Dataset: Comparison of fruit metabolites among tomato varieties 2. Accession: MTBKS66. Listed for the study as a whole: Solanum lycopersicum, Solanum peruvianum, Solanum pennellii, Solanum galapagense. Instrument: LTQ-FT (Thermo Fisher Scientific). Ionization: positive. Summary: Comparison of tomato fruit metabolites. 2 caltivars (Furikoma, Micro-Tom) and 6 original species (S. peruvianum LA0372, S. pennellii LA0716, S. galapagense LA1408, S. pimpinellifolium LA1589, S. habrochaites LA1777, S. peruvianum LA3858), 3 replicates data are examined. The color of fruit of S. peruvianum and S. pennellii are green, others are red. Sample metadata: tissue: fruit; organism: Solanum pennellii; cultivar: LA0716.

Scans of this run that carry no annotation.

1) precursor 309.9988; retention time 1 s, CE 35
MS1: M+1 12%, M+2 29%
mz         int
---------------------
282.048    999
246.061    554
268.017    478
243.984    261
203.983    182
202.094    79
209.116    60
245.134    57
247.164    54
208.082    50
177.000    49
175.112    34
211.104    29
240.094    22
210.235    21

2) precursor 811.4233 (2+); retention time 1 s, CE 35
mz         int
---------------------
736.948    999
680.251    366
788.511    188
1165.496   132
722.948    121
666.218    107
793.704    97
680.890    89
1164.582   70
1222.448   66
737.884    50
1066.485   50
1166.623   48
802.095    42
666.987    35
728.560    32
794.567    30
1223.642   28
1065.444   27
1221.433   26
727.835    25
671.655    23
995.451    21
994.703    20

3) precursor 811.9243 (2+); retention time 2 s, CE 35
mz         int
---------------------
737.362    999
680.995    559
736.633    489
680.255    433
788.898    409
737.973    267
1166.487   188
794.100    169
666.612    156
1165.579   151
723.519    142
1067.451   97
1223.631   88
722.714    88
1164.642   85
1066.455   84
1222.576   73
728.234    49
1167.413   47
667.378    44
802.357    44
994.529    39
665.682    37
996.519    36
308.194    33
728.976    32
1360.510   32
995.547    31

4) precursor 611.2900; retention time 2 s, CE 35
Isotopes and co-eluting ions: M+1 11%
mz         int
---------------------
450.215    999
399.299    795
449.198    689
398.245    618
579.331    402
397.222    328
448.216    183
438.192    126
195.058    125
367.252    107
437.272    105
366.237    96
370.200    87
196.084    86
369.234    81
368.205    65
197.128    60
365.227    59
236.159    55
578.380    51
237.280    46
593.397    45
436.213    40
594.233    33
174.186    22
337.274    21

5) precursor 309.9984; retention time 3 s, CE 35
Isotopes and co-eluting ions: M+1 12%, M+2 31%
mz         int
---------------------
282.027    999
246.122    576
267.924    485
244.055    272
204.039    208
247.202    91
245.266    87
202.055    87
209.129    58
177.010    48
208.140    44
211.196    34
175.149    30
240.078    29
180.045    25
210.208    21

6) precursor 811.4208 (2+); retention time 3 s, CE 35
mz         int
---------------------
736.750    999
680.204    486
737.441    372
788.505    261
1165.484   194
680.923    182
722.747    135
793.631    125
666.204    112
1066.528   88
1164.443   77
1222.481   74
1166.515   63
723.531    50
802.091    46
1065.501   44
666.843    44
794.424    42
995.493    37
728.154    34
1221.469   33
1223.554   30
994.393    30
308.224    25
1137.623   24
1067.439   22
789.513    22
728.836    21

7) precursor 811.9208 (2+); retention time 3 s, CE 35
mz         int
---------------------
737.544    999
736.925    779
680.927    545
788.950    308
680.131    271
1166.559   227
1165.530   170
723.423    151
666.926    149
794.137    137
1223.468   94
1066.356   79
1067.457   69
666.264    65
802.620    64
1164.525   56
722.731    55
738.435    48
1167.604   47
1222.455   46
728.155    42
996.451    42
1065.380   42
795.065    40
995.401    34
729.014    33
1224.575   32
308.226    29

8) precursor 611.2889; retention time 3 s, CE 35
mz         int
---------------------
450.193    999
399.224    772
449.216    571
398.229    517
579.342    348
397.244    300
448.193    165
438.228    143
195.035    124
366.271    99
437.194    91
367.338    88
436.336    69
196.111    68
370.210    63
369.391    62
578.659    60
236.157    53
365.247    53
594.357    50
368.269    49
593.374    47
197.043    38
562.327    32
237.247    32
577.277    26
435.403    25
224.142    24

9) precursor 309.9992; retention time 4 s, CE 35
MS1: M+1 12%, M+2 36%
mz         int
---------------------
281.985    999
246.051    636
267.970    554
244.143    306
204.000    220
202.071    110
247.143    79
209.076    68
177.027    65
245.111    59
208.088    45
210.097    38
175.048    34
211.110    33
240.035    30

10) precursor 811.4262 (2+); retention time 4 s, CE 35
mz         int
---------------------
736.970    999
680.233    430
788.470    197
680.964    145
1165.539   137
666.246    105
794.162    91
1164.680   85
722.844    82
1066.464   76
728.152    62
1222.484   59
1166.540   53
802.122    48
723.571    46
737.907    46
793.230    45
667.116    41
1065.452   40
995.612    32
1221.523   27
671.805    25
1223.350   24
1067.544   21

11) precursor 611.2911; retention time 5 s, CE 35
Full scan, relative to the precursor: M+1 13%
mz         int
---------------------
450.261    999
399.194    783
449.259    694
398.221    543
579.388    375
397.196    323
448.132    162
195.071    140
438.198    129
366.230    116
367.269    94
437.282    79
370.177    67
369.228    62
594.281    60
196.127    60
436.180    52
368.271    49
236.067    47
365.202    45
578.558    43
237.182    42
197.202    39
593.275    26

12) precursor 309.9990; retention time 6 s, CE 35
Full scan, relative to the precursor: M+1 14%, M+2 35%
mz         int
---------------------
282.002    999
246.044    563
267.953    483
244.031    228
204.008    194
202.092    84
247.009    73
209.118    58
245.262    47
208.087    44
176.939    43
211.137    32
240.094    30
210.117    26
175.106    25

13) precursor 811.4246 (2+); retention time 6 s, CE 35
mz         int
---------------------
736.686    999
680.510    358
679.812    198
788.554    162
737.528    148
1164.534   138
1165.589   133
723.059    104
666.525    93
787.841    64
793.441    63
1066.492   58
1065.437   57
1221.475   53
1222.577   51
722.342    47
665.815    43
727.762    43
794.096    43
801.756    40
1166.613   35
994.479    25
308.233    24
728.687    23
456.242    23
995.459    22

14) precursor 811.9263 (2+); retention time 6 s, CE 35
mz         int
---------------------
737.516    999
680.904    427
736.784    398
680.205    206
788.799    173
1166.475   150
666.695    113
723.592    109
794.152    104
1165.474   101
722.862    70
1067.424   69
1223.559   67
1164.553   60
789.547    57
728.750    55
1222.584   50
1066.453   40
995.374    35
795.141    34
802.839    31
308.167    26
727.674    26
1167.649   25
738.578    22
683.093    21

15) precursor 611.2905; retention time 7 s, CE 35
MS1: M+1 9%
mz         int
---------------------
450.237    999
399.242    852
449.251    680
398.250    600
397.260    367
579.382    328
448.250    182
438.272    115
195.048    114
367.200    110
437.127    96
366.186    82
196.159    75
370.287    71
578.567    64
197.117    57
365.290    57
236.252    54
369.178    54
237.237    53
368.244    51
593.246    45
436.209    45
594.040    44
582.229    29
435.170    28
577.453    26
337.261    25

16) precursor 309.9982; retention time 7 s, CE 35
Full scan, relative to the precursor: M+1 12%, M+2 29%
mz         int
---------------------
281.966    999
246.033    667
267.931    492
244.006    293
204.037    184
201.967    94
247.034    94
177.057    83
245.153    66
208.054    54
209.098    49
175.065    38
211.110    29
225.026    29
239.916    24

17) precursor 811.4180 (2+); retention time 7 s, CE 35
mz         int
---------------------
736.749    999
680.228    488
737.489    292
1165.492   195
788.352    141
666.213    126
680.994    125
722.835    117
793.647    111
1164.499   77
1066.421   70
1222.452   68
788.977    65
728.130    47
1166.502   40
1221.475   37
1065.417   36
995.435    35
723.512    34
801.852    27
308.252    25
667.000    23
994.428    22
1223.479   22
456.062    21

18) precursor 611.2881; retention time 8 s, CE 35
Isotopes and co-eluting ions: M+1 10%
mz         int
---------------------
450.367    999
399.269    899
398.292    672
449.244    554
579.342    366
397.231    348
448.300    189
195.120    136
438.253    133
367.219    100
196.200    88
370.174    87
366.213    84
437.124    83
369.245    72
578.579    58
365.227    56
197.176    55
594.241    55
436.167    55
236.146    51
237.284    50
593.197    41
337.308    37
562.314    34
368.118    31
224.171    23
581.950    22

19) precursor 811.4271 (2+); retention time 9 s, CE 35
mz         int
---------------------
736.765    999
680.229    492
737.485    320
788.519    232
722.979    193
1165.523   186
666.400    176
680.956    148
793.711    115
1222.570   91
1164.495   80
1066.492   80
995.456    56
1166.475   46
728.340    46
727.736    44
1065.601   42
1223.534   40
789.415    36
1221.491   33
308.225    27
439.237    21
671.793    20
994.244    20

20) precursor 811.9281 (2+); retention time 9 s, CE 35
mz         int
---------------------
737.462    999
680.923    517
736.729    467
788.974    245
680.203    224
723.504    198
1166.495   167
1165.532   141
794.221    135
666.939    124
728.439    99
1223.492   98
666.080    73
1066.455   61
1164.354   56
1067.444   53
738.427    46
1167.480   45
1222.492   45
722.570    44
996.474    40
802.313    39
681.985    33
1224.429   26
1065.446   25
308.305    24
802.950    22
994.454    21

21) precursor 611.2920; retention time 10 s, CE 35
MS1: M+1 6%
mz         int
---------------------
450.199    999
399.215    778
449.194    603
398.261    484
579.238    360
397.256    307
437.251    119
195.080    112
448.171    104
366.196    97
438.147    97
367.200    83
196.141    80
594.314    74
369.220    56
370.321    50
578.565    49
436.182    43
368.150    42
365.259    41
237.180    35
197.161    33
236.244    33
582.387    29
593.212    29
381.216    23
415.293    21
451.094    20

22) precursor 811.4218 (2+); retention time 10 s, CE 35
mz         int
---------------------
736.935    999
680.251    394
1165.536   145
788.283    140
722.773    115
666.189    97
680.975    97
793.561    86
789.003    74
1222.524   65
1066.413   65
1164.549   61
737.905    54
1166.581   54
728.068    52
723.458    42
802.107    39
666.988    29
995.569    28
1065.438   27
794.405    26
308.227    23
1067.387   22
1223.561   22
1221.531   22

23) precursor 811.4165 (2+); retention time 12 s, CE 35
mz         int
---------------------
736.720    999
680.196    520
737.529    386
788.562    238
1165.478   181
680.973    178
666.216    132
722.838    89
793.981    78
1164.424   72
1222.530   70
723.485    68
1166.523   67
1066.469   66
1065.434   56
793.238    46
995.525    41
666.939    40
1223.425   39
1221.546   37
728.441    30
802.108    29
727.803    29
439.263    28
994.435    22
308.269    21
1067.483   20

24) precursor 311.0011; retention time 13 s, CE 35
mz         int
---------------------
283.024    999
247.071    659
269.070    356
245.156    332
282.204    165
205.039    144
246.094    132
267.965    122
248.066    88
203.006    77
204.047    62
210.127    60
209.107    53
177.062    47
212.182    39
178.088    36
244.193    35
201.932    26
211.124    26

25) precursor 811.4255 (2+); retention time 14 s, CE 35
mz         int
---------------------
736.936    999
680.215    371
680.861    153
788.312    138
1165.466   133
666.148    106
722.797    97
1164.436   73
789.090    72
1222.469   71
1166.548   66
728.206    63
737.891    57
1066.397   56
794.089    55
793.331    48
723.435    40
802.083    40
1065.437   35
666.922    34
1223.511   28
1067.547   25
681.525    25
308.181    23
1221.469   21
995.331    20

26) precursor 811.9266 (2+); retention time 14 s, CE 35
mz         int
---------------------
737.515    999
736.750    479
680.960    409
680.223    297
788.994    282
723.169    170
1166.587   147
1165.702   142
666.948    120
794.452    99
1223.444   78
666.122    74
793.785    72
728.193    66
1066.477   60
1067.475   52
723.946    48
1164.491   46
1222.614   42
996.353    37
802.369    36
1167.624   35
729.147    30
995.331    30
308.288    28
994.440    24
1224.608   23
1221.586   23

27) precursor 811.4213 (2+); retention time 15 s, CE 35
mz         int
---------------------
736.885    999
680.468    349
788.524    200
722.954    137
1165.561   135
666.219    126
1222.538   89
1066.518   72
679.783    64
1164.525   62
737.827    58
793.426    53
727.789    45
794.363    41
995.422    39
1065.412   39
681.403    39
666.975    34
1166.560   33
802.085    27
728.638    27
1221.599   23
994.378    23
672.216    21

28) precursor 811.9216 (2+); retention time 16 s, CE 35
mz         int
---------------------
737.447    999
736.745    468
680.953    467
788.905    247
680.175    233
666.623    178
1166.506   167
723.322    159
1165.562   116
1222.545   95
1164.565   78
794.530    51
1067.482   50
793.799    49
728.629    48
1223.443   47
1167.571   45
995.309    44
1066.464   43
738.578    38
667.411    34
1221.362   31
308.278    31
1224.456   29
1065.489   26
682.046    26
722.354    26
665.822    23

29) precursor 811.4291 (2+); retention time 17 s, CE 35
mz         int
---------------------
736.942    999
680.358    513
788.515    161
1165.528   152
723.094    118
666.287    93
1164.500   82
793.642    76
1222.552   62
1066.492   59
1166.564   49
802.105    48
727.721    33
1065.411   29
681.388    27
995.380    26
722.429    25
728.391    24
794.398    22
1221.557   22
1359.733   21
667.085    20
789.493    20
1067.617   20

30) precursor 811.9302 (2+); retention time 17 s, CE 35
mz         int
---------------------
737.560    999
736.862    707
680.955    563
788.929    302
680.186    270
1166.510   170
723.515    164
666.530    144
794.164    143
1165.591   141
1066.484   96
1223.541   75
1164.621   68
1222.541   67
1067.493   66
802.615    60
682.007    53
722.732    48
995.500    45
1167.455   44
728.104    42
729.060    40
738.411    40
1065.531   39
667.340    38
996.368    36
795.049    35
672.143    30

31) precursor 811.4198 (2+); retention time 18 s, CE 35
mz         int
---------------------
736.762    999
680.246    578
737.456    418
788.488    304
681.015    206
1165.524   196
666.217    150
793.686    106
1222.504   100
722.764    100
1164.457   85
1066.431   83
728.150    65
1166.508   60
666.983    60
723.447    54
802.065    49
1223.513   42
995.478    42
1065.390   41
794.520    37
1067.372   30
308.194    28
1221.452   27
1359.535   25
682.154    23
994.485    22
1137.508   22

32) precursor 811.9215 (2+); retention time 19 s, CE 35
mz         int
---------------------
737.229    999
680.861    384
789.013    259
737.952    217
680.179    188
1166.468   140
666.947    133
723.561    116
1165.501   106
736.316    91
794.585    79
1223.632   66
681.495    65
666.147    64
1067.446   61
1222.690   57
1164.498   53
1066.433   53
802.561    52
722.787    50
793.820    39
1167.535   37
995.558    32
1065.396   28
1221.636   26
996.481    24
728.189    23
728.916    22

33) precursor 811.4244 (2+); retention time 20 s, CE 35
mz         int
---------------------
736.819    999
680.276    506
737.444    348
1165.531   201
680.976    196
788.487    171
666.231    146
722.908    145
1164.522   99
793.994    86
1066.482   86
1222.572   85
728.089    75
1166.562   51
802.133    44
1065.467   42
793.169    41
1223.652   35
666.888    33
308.220    33
1221.571   32
995.411    31
723.899    24

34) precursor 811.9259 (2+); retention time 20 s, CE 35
mz         int
---------------------
737.536    999
736.859    740
681.014    522
680.289    361
788.851    306
1166.561   198
723.589    154
794.125    144
1165.539   132
1223.445   98
666.774    91
722.664    84
1067.383   73
1164.606   70
802.622    64
738.430    61
789.561    59
728.197    58
1222.480   58
728.831    56
795.062    54
1065.633   53
666.130    52
1066.522   46
995.469    44
672.104    41
1167.547   40
996.543    33

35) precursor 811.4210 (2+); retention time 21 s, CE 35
mz         int
---------------------
736.804    999
680.492    480
737.537    228
788.293    182
1165.530   178
666.205    148
723.089    133
793.628    110
679.853    107
1164.489   90
788.937    79
1222.483   63
1065.625   49
1066.488   49
1166.544   45
802.032    44
728.376    42
995.361    38
666.989    36
1221.469   35
681.515    28
727.709    28
722.388    28
794.398    26
994.386    24
308.206    24
439.141    20

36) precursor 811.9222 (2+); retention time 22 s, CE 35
mz         int
---------------------
737.493    999
736.805    550
680.930    541
680.128    271
788.823    258
723.543    140
1166.501   129
1165.674   117
666.152    107
1223.446   106
666.911    106
793.905    82
789.609    82
1067.550   82
728.797    81
1164.656   71
1222.480   67
1066.415   67
738.480    67
794.571    56
802.380    48
1224.595   42
1221.563   37
996.461    34
722.567    34
994.392    29
1167.500   28
995.413    24

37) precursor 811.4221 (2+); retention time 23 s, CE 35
mz         int
---------------------
736.770    999
680.248    573
737.483    391
788.527    282
1165.519   227
681.004    171
793.675    171
722.948    141
666.232    138
1222.540   106
1066.479   87
1164.504   83
802.114    63
1166.599   59
728.327    56
1065.376   47
666.935    47
1221.508   40
995.504    40
727.702    39
1223.597   36
723.640    31
994.515    31
1067.604   29
794.501    28
308.337    27
439.156    26
671.878    23

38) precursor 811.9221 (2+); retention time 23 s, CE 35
mz         int
---------------------
737.452    999
680.948    416
736.653    311
680.220    253
788.795    232
1166.489   159
794.199    147
666.807    118
723.432    117
1165.540   89
666.096    74
1067.479   69
789.550    69
1222.713   66
1066.530   54
728.258    54
1164.549   51
802.610    45
722.683    44
724.120    42
1223.592   42
795.002    36
1167.569   31
667.444    31
738.483    30
996.329    22
728.929    21
1221.569   21

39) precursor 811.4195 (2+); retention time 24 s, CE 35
mz         int
---------------------
736.721    999
680.350    607
737.484    244
788.587    184
1165.528   183
666.365    156
722.752    125
1164.505   98
793.947    91
1066.453   78
1222.535   67
1166.538   57
1065.440   55
793.216    54
802.083    44
723.678    42
787.936    37
728.403    34
1221.527   33
1223.539   32
727.797    29
995.523    28
1067.583   25
994.386    24
681.442    21
456.167    20

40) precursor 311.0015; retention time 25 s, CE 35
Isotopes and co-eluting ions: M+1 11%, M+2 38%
mz         int
---------------------
282.945    999
247.034    638
268.923    348
244.989    337
205.001    152
267.952    143
282.008    109
246.011    95
248.159    90
210.196    83
202.951    81
203.968    71
209.100    57
202.034    34
178.116    33
212.138    29
211.066    25
177.064    23
176.008    23

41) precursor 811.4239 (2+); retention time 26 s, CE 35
mz         int
---------------------
736.934    999
680.480    466
1165.509   168
722.996    146
788.312    109
666.277    102
679.851    97
1164.525   77
793.523    76
1222.643   68
789.076    65
1066.463   59
801.982    57
737.936    55
1166.624   40
1065.457   40
995.486    36
681.421    33
667.036    33
794.456    32
728.093    30
1221.754   30
994.650    23
308.086    21

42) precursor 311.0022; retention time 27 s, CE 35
mz         int
---------------------
283.036    999
247.044    638
268.975    373
245.052    325
205.080    150
268.018    133
282.206    133
246.076    98
204.037    77
203.082    75
248.037    75
209.069    73
210.080    67
178.053    41
212.140    39
244.087    34
202.006    32
211.206    31
177.024    24
174.996    20

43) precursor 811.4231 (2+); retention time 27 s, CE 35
mz         int
---------------------
736.923    999
680.230    390
1165.531   164
788.363    153
680.969    118
666.211    115
722.781    104
1222.535   75
1164.476   74
1066.458   71
728.063    62
1166.473   61
794.133    58
793.395    52
737.926    49
789.065    47
995.354    39
723.469    34
1065.461   33
1221.599   27
802.001    24
1223.441   23
666.898    23
308.226    21

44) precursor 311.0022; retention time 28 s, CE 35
mz         int
---------------------
283.021    999
247.042    600
268.968    368
244.983    347
268.003    148
282.281    145
205.025    137
246.174    120
248.180    80
203.082    73
204.086    64
210.098    57
209.064    47
178.135    36
177.064    34
211.186    32
202.014    32
212.171    28

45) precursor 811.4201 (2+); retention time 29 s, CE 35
mz         int
---------------------
737.113    999
680.492    633
736.510    407
788.479    315
1165.529   226
666.260    164
722.859    116
679.780    112
793.549    110
1222.515   104
1164.532   97
1166.444   76
737.968    74
1066.604   69
728.123    67
1065.505   51
666.959    50
794.591    49
995.425    46
308.218    44
723.502    43
1223.567   40
681.426    36
1221.520   29
1067.542   23
456.330    21
538.142    21
1137.620   20

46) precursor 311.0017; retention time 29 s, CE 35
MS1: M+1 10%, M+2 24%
mz         int
---------------------
283.012    999
247.086    548
268.914    350
245.055    301
205.044    143
282.117    141
246.159    140
267.908    127
248.127    86
203.993    80
209.050    70
210.099    58
203.025    56
202.093    47
212.211    41
177.153    41
244.056    38
211.187    28
178.129    26
241.054    22
180.974    21

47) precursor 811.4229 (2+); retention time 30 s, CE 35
mz         int
---------------------
736.914    999
680.305    418
788.528    177
1165.453   164
666.499    159
681.070    110
722.814    106
1066.493   84
1222.620   64
1164.437   62
793.389    56
737.994    55
794.057    54
728.089    46
802.218    42
1166.561   39
1221.700   35
1065.448   35
1067.444   28
723.430    25
671.950    24
995.455    24
308.198    22
1137.603   21

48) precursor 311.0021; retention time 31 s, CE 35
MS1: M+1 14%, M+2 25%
mz         int
---------------------
283.018    999
247.072    557
268.927    323
245.119    288
204.964    143
267.890    129
248.050    96
246.066    95
282.014    93
203.992    92
210.189    62
203.033    61
209.011    60
178.059    41
177.047    38
202.027    36
211.144    33
244.265    27
241.013    23
181.146    22
212.138    21

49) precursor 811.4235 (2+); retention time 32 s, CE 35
mz         int
---------------------
736.835    999
680.237    488
737.528    247
788.479    213
681.028    150
1165.524   140
722.868    122
666.094    103
1164.514   73
1066.497   72
794.050    67
1222.502   65
802.086    51
1166.426   46
723.488    44
666.945    42
1065.397   36
1221.610   32
793.255    30
994.444    25
308.275    22
1223.510   22
1067.562   21
728.639    20

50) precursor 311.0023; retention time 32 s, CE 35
mz         int
---------------------
282.952    999
247.099    570
269.042    359
245.010    276
267.999    157
204.991    133
246.143    116
282.003    105
210.145    86
248.147    77
209.019    73
203.019    72
203.989    51
243.855    48
211.149    45
202.086    42
212.104    32
178.121    30
176.079    28
180.933    21
177.097    20

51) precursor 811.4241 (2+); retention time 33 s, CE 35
mz         int
---------------------
736.952    999
680.260    371
788.508    208
1165.511   158
666.288    125
680.963    104
722.784    92
1164.468   74
1066.497   64
793.617    59
1166.457   55
1222.622   51
728.198    47
723.446    41
802.117    40
995.448    35
737.944    35
1065.410   30
667.058    28
1223.558   22
789.256    21
994.403    20
794.411    20
